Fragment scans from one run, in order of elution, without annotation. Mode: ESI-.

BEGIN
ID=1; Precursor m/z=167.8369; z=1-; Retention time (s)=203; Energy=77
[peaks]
40.5378; 5
40.8799; 5
52.8048; 5
62.7348; 5
83.2715; 5
132.8681; 100
167.8371; 13
END

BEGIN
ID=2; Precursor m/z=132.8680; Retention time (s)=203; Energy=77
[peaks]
51.0666; 1
65.0148; 1
72.0047; 1
97.9316; 1
132.8681; 100
END

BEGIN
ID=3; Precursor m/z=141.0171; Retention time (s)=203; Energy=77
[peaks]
59.0140; 100
END

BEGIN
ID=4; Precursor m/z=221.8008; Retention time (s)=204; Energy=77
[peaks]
85.4817; 5
86.1409; 5
88.3947; 6
123.9022; 100
221.8001; 14
END

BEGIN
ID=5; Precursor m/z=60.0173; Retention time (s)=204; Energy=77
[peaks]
60.0173; 100
END

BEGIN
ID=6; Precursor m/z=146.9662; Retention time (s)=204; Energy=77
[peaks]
45.9936; 5
61.9885; 100
105.0463; 4
120.0568; 5
END

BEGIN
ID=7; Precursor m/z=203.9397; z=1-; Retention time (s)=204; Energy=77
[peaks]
48.9987; 8
106.0415; 100
166.0346; 7
203.9399; 18
END

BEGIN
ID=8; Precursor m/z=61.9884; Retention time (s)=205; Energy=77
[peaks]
45.9935; 7
61.9885; 100
END

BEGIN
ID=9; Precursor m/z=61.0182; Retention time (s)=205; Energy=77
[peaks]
61.0182; 100
END

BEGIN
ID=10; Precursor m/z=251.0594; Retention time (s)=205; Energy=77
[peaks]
50.5341; 86
50.9422; 98
56.3512; 100
141.2674; 96
END

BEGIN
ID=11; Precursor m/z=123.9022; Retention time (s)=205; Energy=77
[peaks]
41.0147; 12
82.0413; 8
123.9024; 100
END

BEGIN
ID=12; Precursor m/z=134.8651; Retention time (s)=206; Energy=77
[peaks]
45.9766; 1
61.9013; 1
99.9259; 1
134.8657; 100
END

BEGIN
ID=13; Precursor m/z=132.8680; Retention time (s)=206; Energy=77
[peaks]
65.0148; 3
106.0411; 2
132.8681; 100
END

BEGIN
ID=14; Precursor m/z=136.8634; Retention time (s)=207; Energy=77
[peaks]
59.0141; 3
136.8631; 100
END

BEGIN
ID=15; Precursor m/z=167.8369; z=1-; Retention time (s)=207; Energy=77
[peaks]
68.0763; 5
71.0320; 5
132.8681; 100
167.8370; 10
END

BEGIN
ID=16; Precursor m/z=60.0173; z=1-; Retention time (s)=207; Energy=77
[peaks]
60.0173; 100
END

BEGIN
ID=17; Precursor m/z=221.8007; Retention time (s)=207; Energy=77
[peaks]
61.9887; 6
123.9022; 100
159.8870; 5
221.7998; 10
END

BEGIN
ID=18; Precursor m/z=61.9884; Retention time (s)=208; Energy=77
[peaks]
45.9935; 7
61.9885; 100
END

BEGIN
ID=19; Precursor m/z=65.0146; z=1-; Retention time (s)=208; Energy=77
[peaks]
65.0146; 100
END

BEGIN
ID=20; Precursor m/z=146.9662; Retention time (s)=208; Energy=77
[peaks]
55.4642; 4
61.9885; 100
89.3619; 4
END

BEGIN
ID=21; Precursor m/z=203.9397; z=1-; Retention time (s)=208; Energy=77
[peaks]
69.9066; 5
76.9501; 5
85.2583; 5
87.7504; 5
90.1998; 5
90.6410; 5
96.6827; 5
106.0413; 100
136.6555; 6
END

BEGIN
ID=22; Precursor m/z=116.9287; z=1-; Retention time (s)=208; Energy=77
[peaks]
71.0504; 7
99.9260; 37
116.9287; 100
END

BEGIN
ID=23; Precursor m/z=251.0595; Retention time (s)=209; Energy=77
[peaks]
67.7352; 81
215.1527; 100
223.3436; 100
END

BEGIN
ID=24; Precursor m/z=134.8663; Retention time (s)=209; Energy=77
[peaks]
99.9260; 2
134.8656; 100
END

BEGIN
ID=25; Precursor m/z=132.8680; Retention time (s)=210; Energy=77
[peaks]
65.0144; 1
132.8681; 100
END

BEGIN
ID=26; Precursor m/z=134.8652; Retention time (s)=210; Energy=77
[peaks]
99.9261; 2
134.8656; 100
END

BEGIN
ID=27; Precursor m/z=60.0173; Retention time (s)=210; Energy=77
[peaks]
60.0173; 100
END

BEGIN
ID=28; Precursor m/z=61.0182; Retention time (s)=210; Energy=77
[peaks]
61.0182; 100
END

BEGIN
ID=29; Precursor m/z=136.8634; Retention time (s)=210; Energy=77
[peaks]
40.9458; 2
59.0140; 4
92.9775; 2
135.1059; 2
136.8630; 100
END

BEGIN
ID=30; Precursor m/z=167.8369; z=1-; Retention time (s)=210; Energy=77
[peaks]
55.7265; 5
63.6904; 5
82.4304; 6
96.8329; 6
132.8681; 100
167.8362; 8
END

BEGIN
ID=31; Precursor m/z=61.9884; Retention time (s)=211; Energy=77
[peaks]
45.9935; 7
61.9885; 100
END

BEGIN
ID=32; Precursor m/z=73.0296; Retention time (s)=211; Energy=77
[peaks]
41.3957; 2
73.0296; 100
END

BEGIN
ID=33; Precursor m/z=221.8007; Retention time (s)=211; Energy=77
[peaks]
88.0535; 5
123.9022; 100
221.8012; 16
END

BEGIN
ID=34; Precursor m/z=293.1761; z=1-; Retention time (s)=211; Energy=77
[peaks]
71.0141; 6
96.9602; 2
192.1165; 7
193.1606; 4
220.1470; 50
221.1549; 100
236.1057; 69
274.8815; 4
293.1789; 5
END

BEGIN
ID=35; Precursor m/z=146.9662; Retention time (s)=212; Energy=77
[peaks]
51.3134; 4
51.6463; 4
57.9757; 5
61.9885; 100
64.6591; 3
69.5791; 4
134.3257; 3
134.9216; 4
136.5909; 4
END

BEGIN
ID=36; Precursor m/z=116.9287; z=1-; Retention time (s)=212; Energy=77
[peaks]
71.0506; 5
99.9260; 38
116.9287; 100
END

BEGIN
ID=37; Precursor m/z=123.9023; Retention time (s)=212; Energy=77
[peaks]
41.0146; 15
42.9414; 5
65.0146; 5
82.0303; 15
82.0413; 13
84.9128; 5
120.0065; 5
123.9024; 100
END

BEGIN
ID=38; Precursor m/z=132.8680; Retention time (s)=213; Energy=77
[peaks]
61.9171; 1
65.0144; 1
132.8681; 100
END

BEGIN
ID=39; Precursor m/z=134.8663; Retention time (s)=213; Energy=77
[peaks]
99.9260; 2
127.9609; 1
134.8657; 100
END

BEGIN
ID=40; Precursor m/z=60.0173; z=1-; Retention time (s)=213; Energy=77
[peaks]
60.0173; 100
END

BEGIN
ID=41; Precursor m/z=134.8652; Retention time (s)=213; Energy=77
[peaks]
99.0569; 1
99.9259; 2
134.8657; 100
END

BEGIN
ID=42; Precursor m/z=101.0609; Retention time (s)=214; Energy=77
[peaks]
56.1220; 11
101.0613; 100
END

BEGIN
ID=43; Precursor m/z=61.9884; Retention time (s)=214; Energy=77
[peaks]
45.9935; 6
61.9885; 100
END

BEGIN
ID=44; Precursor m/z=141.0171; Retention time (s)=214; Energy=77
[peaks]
59.0140; 100
END

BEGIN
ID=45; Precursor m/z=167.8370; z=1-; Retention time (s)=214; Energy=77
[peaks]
91.0324; 5
132.8683; 100
136.9097; 5
167.8380; 13
END

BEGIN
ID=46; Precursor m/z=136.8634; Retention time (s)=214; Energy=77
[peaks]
59.0139; 4
92.9771; 4
136.8631; 100
END

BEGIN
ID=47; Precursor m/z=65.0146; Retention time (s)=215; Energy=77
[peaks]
54.8379; 2
65.0146; 100
END

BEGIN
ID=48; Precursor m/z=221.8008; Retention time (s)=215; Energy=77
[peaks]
78.9828; 5
94.0491; 6
123.9021; 100
END

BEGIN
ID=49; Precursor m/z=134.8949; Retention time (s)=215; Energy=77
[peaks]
99.9261; 17
118.0325; 4
134.8943; 100
END

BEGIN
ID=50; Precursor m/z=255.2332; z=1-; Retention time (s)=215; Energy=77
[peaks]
183.1392; 1
255.2331; 100
END

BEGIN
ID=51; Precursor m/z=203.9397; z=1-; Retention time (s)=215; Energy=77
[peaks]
58.0638; 10
106.0413; 100
130.9287; 10
130.9483; 11
203.9398; 16
END

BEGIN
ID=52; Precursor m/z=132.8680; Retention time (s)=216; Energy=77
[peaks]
65.0144; 1
132.8681; 100
END

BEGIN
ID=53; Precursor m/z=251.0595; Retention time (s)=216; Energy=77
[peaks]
106.4507; 95
128.2254; 100
207.6337; 93
END

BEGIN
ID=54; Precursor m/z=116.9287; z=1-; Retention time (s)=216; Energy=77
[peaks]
71.0505; 4
99.9262; 37
116.9286; 100
END

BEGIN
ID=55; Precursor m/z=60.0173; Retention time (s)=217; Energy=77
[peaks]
60.0173; 100
END

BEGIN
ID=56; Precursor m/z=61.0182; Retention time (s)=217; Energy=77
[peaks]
61.0182; 100
END

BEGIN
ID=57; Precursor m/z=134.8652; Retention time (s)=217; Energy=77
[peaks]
99.9260; 2
134.8657; 100
END

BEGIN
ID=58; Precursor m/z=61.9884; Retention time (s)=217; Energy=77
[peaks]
45.9936; 7
61.9885; 100
END

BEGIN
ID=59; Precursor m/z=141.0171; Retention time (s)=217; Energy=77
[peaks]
59.0140; 100
END

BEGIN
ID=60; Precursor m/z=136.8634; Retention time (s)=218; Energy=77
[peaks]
59.0140; 4
92.9772; 3
99.9262; 2
129.9258; 2
136.8631; 100
END

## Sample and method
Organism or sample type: Escherichia coli
Mass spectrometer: Thermo Orbitrap Exploris 240
Preparation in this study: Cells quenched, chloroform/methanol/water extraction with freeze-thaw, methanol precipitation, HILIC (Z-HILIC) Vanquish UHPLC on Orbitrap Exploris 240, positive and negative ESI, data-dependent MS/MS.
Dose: 4x MIC
Strain: clinical isolate
Time: 4 h
Material: bacterial cell pellet
Title: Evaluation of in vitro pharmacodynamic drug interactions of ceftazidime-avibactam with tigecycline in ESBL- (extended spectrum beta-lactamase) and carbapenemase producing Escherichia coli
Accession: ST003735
